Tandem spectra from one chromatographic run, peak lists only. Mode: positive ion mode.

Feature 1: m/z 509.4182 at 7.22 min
tall, over 25%: m/z 509.417
medium, 5 to 25%: m/z 489.805 / 313.284 / 181.066 / 199.074 / 487.808
short, up to 5%: m/z 248.168 / 118.087 / 99.113 / 86.105 / 123.116 / 177.109 / 471.794 / 239.253 / 471.454 / 183.016 / 341.179 / 430.507 / 219.040 / 361.804 / 371.798 / 380.804 / 426.803 / 117.087 / 265.249 / 365.141 / 384.023 / 483.815 / 127.143 / 462.238 / 506.826 / 497.266 / 193.119 / 317.120 / 411.359 / 470.801

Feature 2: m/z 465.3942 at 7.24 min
tall, over 25%: m/z 465.392
medium, 5 to 25%: m/z 441.305 / 452.335 / 440.825 / 301.074 / 195.128 / 293.177 / 355.180 / 440.285 / 264.133 / 391.147 / 173.144 / 268.058 / 343.180 / 305.186
short, up to 5%: m/z 124.084 / 439.313 / 225.222 / 228.119 / 431.306 / 440.324 / 260.107 / 188.987 / 275.129 / 442.309 / 154.020 / 177.090 / 231.184 / 349.200 / 391.072 / 213.079 / 223.104 / 304.791 / 444.269 / 397.221 / 455.243

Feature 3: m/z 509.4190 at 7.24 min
tall, over 25%: m/z 509.418
medium, 5 to 25%: m/z 199.075 / 197.225 / 117.088 / 313.306 / 408.760 / 429.286 / 254.243 / 363.791 / 168.077 / 167.091 / 282.286 / 181.024 / 191.175 / 265.006 / 329.179 / 474.386 / 485.828 / 286.070 / 357.153 / 405.015 / 406.800 / 486.054 / 237.219 / 314.036 / 161.975 / 407.788 / 255.266 / 335.156 / 125.134 / 151.134 / 217.032 / 267.155 / 239.219 / 247.249 / 141.164

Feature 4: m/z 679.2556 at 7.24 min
tall, over 25%: m/z 365.138 / 337.104
medium, 5 to 25%: m/z 366.140 / 338.106

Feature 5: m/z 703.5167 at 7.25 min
tall, over 25%: m/z 365.138 / 175.132 / 117.090 / 87.039 / 233.167 / 108.080
medium, 5 to 25%: m/z 195.149 / 137.105 / 166.126 / 115.072 / 101.095 / 366.138 / 215.164 / 118.092 / 157.120 / 292.221 / 255.248 / 99.076 / 265.217 / 224.169 / 426.319 / 601.145 / 320.718 / 291.257 / 295.070 / 405.017 / 581.429 / 176.134 / 195.801 / 465.290 / 683.654 / 204.155 / 425.311 / 556.866 / 620.300 / 83.078

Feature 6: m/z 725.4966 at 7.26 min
tall, over 25%: m/z 725.496 / 664.462 / 357.203 / 607.400 / 175.130 / 663.455 / 108.083
medium, 5 to 25%: m/z 158.122 / 157.122 / 439.201 / 261.140 / 291.216 / 99.077 / 204.152 / 117.088 / 233.173 / 299.161 / 551.324 / 539.286 / 590.374 / 597.313 / 608.388 / 193.144 / 255.234 / 264.185 / 706.029 / 722.187 / 349.201 / 721.508 / 205.091 / 292.173 / 706.987 / 137.103 / 723.554 / 193.776 / 290.150

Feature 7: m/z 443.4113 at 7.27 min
tall, over 25%: m/z 171.136 / 85.097
medium, 5 to 25%: m/z 117.088 / 172.139 / 113.128 / 127.145 / 441.373 / 171.109 / 255.268
short, up to 5%: m/z 172.112 / 178.982 / 256.275 / 357.943 / 124.094 / 247.248 / 86.101 / 158.989 / 270.241 / 360.689 / 409.275

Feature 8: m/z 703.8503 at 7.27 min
tall, over 25%: m/z 365.138 / 117.088 / 175.131 / 108.082
medium, 5 to 25%: m/z 115.070 / 118.093 / 233.177 / 291.212 / 166.126 / 87.041 / 137.106 / 195.150 / 262.186 / 465.346 / 99.077 / 157.120 / 146.104 / 407.295 / 386.176 / 589.398 / 235.183 / 291.726 / 446.238 / 204.151 / 365.179 / 101.097 / 701.558 / 203.094 / 220.058 / 292.221 / 368.267 / 701.412 / 173.118 / 224.169 / 391.208 / 349.263

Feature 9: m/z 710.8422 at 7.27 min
tall, over 25%: m/z 365.139 / 366.138 / 117.087 / 195.148
medium, 5 to 25%: m/z 233.174 / 186.122 / 175.133 / 108.081 / 166.126 / 215.153 / 81.027 / 447.292 / 273.187 / 206.134 / 87.040 / 99.079 / 503.387 / 101.094 / 334.190 / 195.116 / 389.249 / 456.312 / 177.119 / 708.707 / 291.219 / 293.711 / 707.497 / 279.200 / 359.200 / 373.052 / 235.155 / 274.699 / 363.281 / 483.350 / 564.380 / 196.139

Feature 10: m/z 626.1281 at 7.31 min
tall, over 25%: m/z 623.032
medium, 5 to 25%: m/z 624.033 / 622.028
short, up to 5%: m/z 541.010

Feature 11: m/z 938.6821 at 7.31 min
tall, over 25%: m/z 117.088 / 233.174 / 175.131 / 204.158 / 291.215 / 195.148 / 137.104
medium, 5 to 25%: m/z 157.123 / 101.093 / 196.158 / 407.301 / 292.227 / 108.080 / 166.129 / 349.248 / 367.273 / 234.175 / 320.230 / 309.227 / 87.040 / 599.441 / 367.754 / 262.191 / 296.690 / 380.777 / 319.697 / 426.304 / 316.194 / 466.340 / 329.238 / 115.043 / 514.353 / 541.415 / 405.282 / 206.141 / 263.199

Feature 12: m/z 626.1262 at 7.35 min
tall, over 25%: m/z 623.031
medium, 5 to 25%: m/z 624.037 / 622.031 / 117.090 / 175.132 / 541.004
short, up to 5%: m/z 108.081 / 246.920 / 245.936 / 393.967 / 137.106

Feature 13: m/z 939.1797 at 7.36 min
tall, over 25%: m/z 233.173 / 175.131 / 117.088 / 291.219 / 99.078 / 215.166 / 87.041 / 349.254 / 115.074 / 320.236 / 157.121 / 166.128
medium, 5 to 25%: m/z 407.305 / 715.513 / 367.271 / 204.149 / 224.170 / 101.092 / 108.081 / 262.194 / 483.352 / 231.159 / 599.446 / 195.145 / 425.320 / 209.014 / 350.261 / 349.774 / 116.073 / 541.400 / 581.431 / 717.532 / 523.379 / 347.241 / 933.551 / 366.771

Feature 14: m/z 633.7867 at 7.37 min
tall, over 25%: m/z 117.088 / 233.168 / 166.127 / 99.076 / 108.081 / 505.325 / 427.299 / 563.375 / 175.129 / 206.136 / 215.146 / 253.843 / 137.105 / 87.040 / 81.026 / 447.289
medium, 5 to 25%: m/z 195.154 / 259.853 / 264.181 / 157.119 / 302.204 / 101.092 / 621.426 / 273.180 / 387.242 / 291.220 / 564.383 / 196.139 / 195.811 / 235.160 / 244.165 / 262.201 / 340.254 / 371.242 / 389.247 / 485.371

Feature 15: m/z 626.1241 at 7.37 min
tall, over 25%: m/z 623.032
medium, 5 to 25%: m/z 624.036 / 622.028 / 117.089 / 175.133 / 108.082 / 541.010 / 245.935 / 137.104
short, up to 5%: m/z 233.174 / 287.946

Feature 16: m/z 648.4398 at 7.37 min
tall, over 25%: m/z 337.106 / 648.439
medium, 5 to 25%: m/z 338.107 / 117.086 / 115.071
short, up to 5%: m/z 505.332 / 447.291

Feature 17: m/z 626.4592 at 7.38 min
tall, over 25%: m/z 623.030 / 624.035
medium, 5 to 25%: m/z 117.088 / 175.132 / 108.083 / 541.011 / 233.173 / 137.107 / 87.039 / 166.124
short, up to 5%: m/z 115.073 / 267.942 / 245.939

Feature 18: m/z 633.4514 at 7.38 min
tall, over 25%: m/z 117.087 / 108.083 / 175.131 / 137.104 / 215.149 / 195.802 / 115.072 / 157.103 / 505.338 / 157.121 / 81.028 / 244.163 / 166.128 / 233.175 / 186.125 / 195.151 / 206.143 / 447.294 / 253.842 / 621.418
medium, 5 to 25%: m/z 291.718 / 99.078 / 273.698 / 389.254 / 264.181 / 563.380 / 506.345 / 349.260 / 234.833 / 427.292 / 291.214 / 487.326 / 87.043 / 302.209 / 186.095 / 311.230

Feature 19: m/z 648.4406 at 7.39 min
tall, over 25%: m/z 337.104 / 648.442
medium, 5 to 25%: m/z 338.107 / 99.077 / 175.130 / 233.174 / 261.133 / 117.089 / 166.127 / 207.015 / 267.182 / 249.062
short, up to 5%: m/z 87.039 / 247.040 / 213.117 / 291.213

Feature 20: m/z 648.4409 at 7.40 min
tall, over 25%: m/z 337.104 / 648.442
medium, 5 to 25%: m/z 338.108
short, up to 5%: m/z 203.093 / 117.087

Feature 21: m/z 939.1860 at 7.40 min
tall, over 25%: m/z 233.175 / 175.133 / 117.088 / 115.075 / 108.082 / 291.218 / 262.196 / 157.121 / 87.040 / 204.153 / 101.095
medium, 5 to 25%: m/z 715.522 / 159.139 / 99.077 / 291.724 / 349.261 / 273.205 / 599.438 / 329.241 / 541.413 / 137.106 / 217.182 / 657.477 / 118.090 / 251.184 / 425.306 / 600.453 / 292.221 / 320.747 / 367.265 / 234.176 / 407.309 / 320.238 / 215.160 / 242.183 / 906.927

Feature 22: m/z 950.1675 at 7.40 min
tall, over 25%: m/z 679.459 / 563.374 / 795.543 / 447.290 / 244.166 / 621.418 / 505.337 / 331.230 / 737.496 / 389.266 / 273.187 / 853.579 / 175.132 / 117.090 / 291.219 / 157.121 / 796.549 / 186.128 / 215.145 / 418.294 / 738.512 / 302.204 / 302.711 / 911.612 / 793.528 / 360.257 / 534.880 / 912.631 / 854.591 / 476.342 / 331.738 / 233.175 / 564.396
medium, 5 to 25%: m/z 448.303 / 622.419 / 340.229

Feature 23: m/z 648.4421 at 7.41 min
tall, over 25%: m/z 337.106 / 648.442
medium, 5 to 25%: m/z 338.109 / 117.088 / 175.134 / 99.077
short, up to 5%: m/z 115.072 / 108.081

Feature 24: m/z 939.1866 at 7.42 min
tall, over 25%: m/z 233.174 / 175.132 / 117.088 / 115.072 / 291.218 / 262.200 / 166.127 / 108.083 / 465.343 / 101.093
medium, 5 to 25%: m/z 99.077 / 262.710 / 320.238 / 773.566 / 367.272 / 157.121 / 87.041 / 215.171 / 204.151 / 291.721 / 349.262 / 599.448 / 320.736 / 349.771 / 483.341 / 387.284 / 173.115 / 292.223 / 425.313 / 282.216 / 832.629 / 159.131 / 523.401 / 207.106 / 234.179 / 541.396

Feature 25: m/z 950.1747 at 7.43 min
tall, over 25%: m/z 679.458 / 244.166 / 117.089 / 795.543 / 737.505 / 215.142 / 621.422 / 447.293 / 302.714 / 99.077 / 389.256 / 853.581 / 563.380 / 738.508 / 505.333 / 302.212 / 175.133 / 273.185 / 360.250 / 186.120 / 159.136 / 418.297
medium, 5 to 25%: m/z 331.234 / 331.209 / 622.412 / 911.624 / 101.094 / 448.303 / 592.916 / 735.487 / 796.546 / 291.223 / 235.160 / 680.455 / 476.325 / 157.099

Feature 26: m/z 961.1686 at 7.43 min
tall, over 25%: m/z 961.165
medium, 5 to 25%: m/z 958.689
short, up to 5%: m/z 563.380 / 958.182 / 795.539 / 679.454 / 737.497 / 959.566 / 957.577 / 959.620 / 447.296 / 337.102 / 959.185 / 505.346 / 835.916 / 958.793 / 365.139 / 648.346 / 353.222 / 619.431 / 662.466 / 310.200 / 912.613 / 207.146 / 299.301 / 957.708 / 739.526 / 909.626 / 99.076 / 273.193 / 387.253 / 911.617 / 959.310 / 929.341 / 931.825 / 225.022

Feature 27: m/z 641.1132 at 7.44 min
tall, over 25%: m/z 247.831 / 267.180 / 380.247 / 273.186 / 438.285 / 409.266 / 233.176 / 639.508 / 389.249 / 248.163 / 496.335 / 496.830 / 438.793 / 215.145 / 525.860 / 467.812 / 186.122 / 331.224 / 371.241 / 409.768 / 505.332 / 447.293 / 175.128 / 351.222 / 439.287 / 574.383 / 621.418
medium, 5 to 25%: m/z 632.420 / 117.090 / 302.209 / 286.860 / 81.027 / 228.815 / 244.168 / 390.257 / 487.325

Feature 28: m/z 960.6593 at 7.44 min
tall, over 25%: m/z 960.666
medium, 5 to 25%: m/z 958.675
short, up to 5%: m/z 737.526 / 795.557 / 853.589 / 958.199 / 911.609 / 505.345 / 679.465 / 447.298 / 563.355 / 161.128 / 923.092 / 77.039 / 369.248 / 619.404 / 180.109 / 748.288 / 175.139 / 950.172 / 621.433 / 678.153 / 922.638 / 959.100 / 157.118 / 818.404 / 255.157 / 567.408 / 854.612 / 644.957 / 837.866 / 951.494 / 959.048 / 365.123 / 569.830

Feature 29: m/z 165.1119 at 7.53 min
tall, over 25%: m/z 84.956 / 165.111
medium, 5 to 25%: m/z 143.993 / 125.986 / 124.089 / 102.969 / 162.007 / 148.105 / 148.082 / 83.057 / 123.091 / 82.061 / 125.078 / 135.950 / 140.971 / 145.951 / 148.956 / 135.965 / 128.934 / 153.973 / 142.963 / 159.968

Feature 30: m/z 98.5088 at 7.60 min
tall, over 25%: m/z 87.001 / 96.007
medium, 5 to 25%: m/z 90.943 / 97.005 / 88.000 / 90.981

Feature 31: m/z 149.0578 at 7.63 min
tall, over 25%: m/z 149.057 / 105.030
medium, 5 to 25%: m/z 131.964 / 124.968 / 113.958 / 137.047 / 145.967 / 146.979 / 105.957 / 122.962 / 132.039 / 143.949
short, up to 5%: m/z 133.963 / 121.962

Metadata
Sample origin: Homo sapiens
Mass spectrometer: maXis
Sample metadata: clinical group: healthy; material: skin
Data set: DrugMetabolism
Tags: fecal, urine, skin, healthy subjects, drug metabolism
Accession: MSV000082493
